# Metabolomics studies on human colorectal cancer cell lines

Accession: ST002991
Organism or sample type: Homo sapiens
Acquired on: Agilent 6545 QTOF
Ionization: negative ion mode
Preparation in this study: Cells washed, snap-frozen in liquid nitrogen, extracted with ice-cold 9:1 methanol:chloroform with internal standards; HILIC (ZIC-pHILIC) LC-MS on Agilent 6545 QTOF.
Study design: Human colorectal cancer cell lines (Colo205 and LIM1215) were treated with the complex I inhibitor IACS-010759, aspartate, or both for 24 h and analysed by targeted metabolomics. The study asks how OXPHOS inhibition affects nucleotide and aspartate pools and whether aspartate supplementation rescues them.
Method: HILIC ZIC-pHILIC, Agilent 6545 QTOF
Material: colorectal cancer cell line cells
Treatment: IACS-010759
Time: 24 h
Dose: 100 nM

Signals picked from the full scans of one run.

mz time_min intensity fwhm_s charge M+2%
1169.975 7.15 6.6e4 73 1 5
983.998 7.15 3.0e4 1599 - -
337.905 7.16 9.7e4 14 1 44
337.926 7.16 4.5e4 13 - -
339.924 7.16 2.1e4 14 - -
560.874 7.17 4.8e4 15 1 42
353.050 7.19 2.8e5 5 1 6
237.124 7.19 1.5e5 4 1 -
237.143 7.19 7.9e4 4 - -
354.072 7.19 2.7e4 5 - -
127.040 7.19 2.0e4 3 - -
388.968 7.19 1.2e4 6 - -
241.143 7.19 1.0e4 4 - -
190.054 7.20 1.1e5 3 1 7
190.070 7.20 5.4e4 4 - -
243.159 7.20 3.7e4 4 1 -
371.059 7.20 2.7e4 5 1 -
61.989 7.20 2.6e4 7 - -
297.170 7.20 2.6e4 4 1 -
243.178 7.20 1.9e4 4 - -
303.144 7.20 1.8e4 3 - -
214.144 7.20 1.6e4 4 - -
200.129 7.20 1.5e4 3 - -
171.030 7.20 1.5e4 4 - -
61.998 7.20 1.4e4 7 - -
227.129 7.20 1.4e4 4 - -
156.996 7.20 1.3e4 3 - -
371.081 7.20 1.3e4 5 - -
121.029 7.20 1.3e4 3 - -
171.065 7.20 1.1e4 6 - -
176.038 7.21 9.3e4 4 1 -
186.113 7.21 4.8e4 4 1 17
176.054 7.21 4.5e4 3 1 51
134.047 7.21 3.6e4 4 - -
186.130 7.21 2.8e4 4 - -
173.045 7.21 2.6e4 4 - -
134.062 7.21 1.9e4 4 - -
188.093 7.21 1.7e4 3 - -
289.130 7.21 1.6e4 3 1 -
129.055 7.21 1.2e4 4 - -
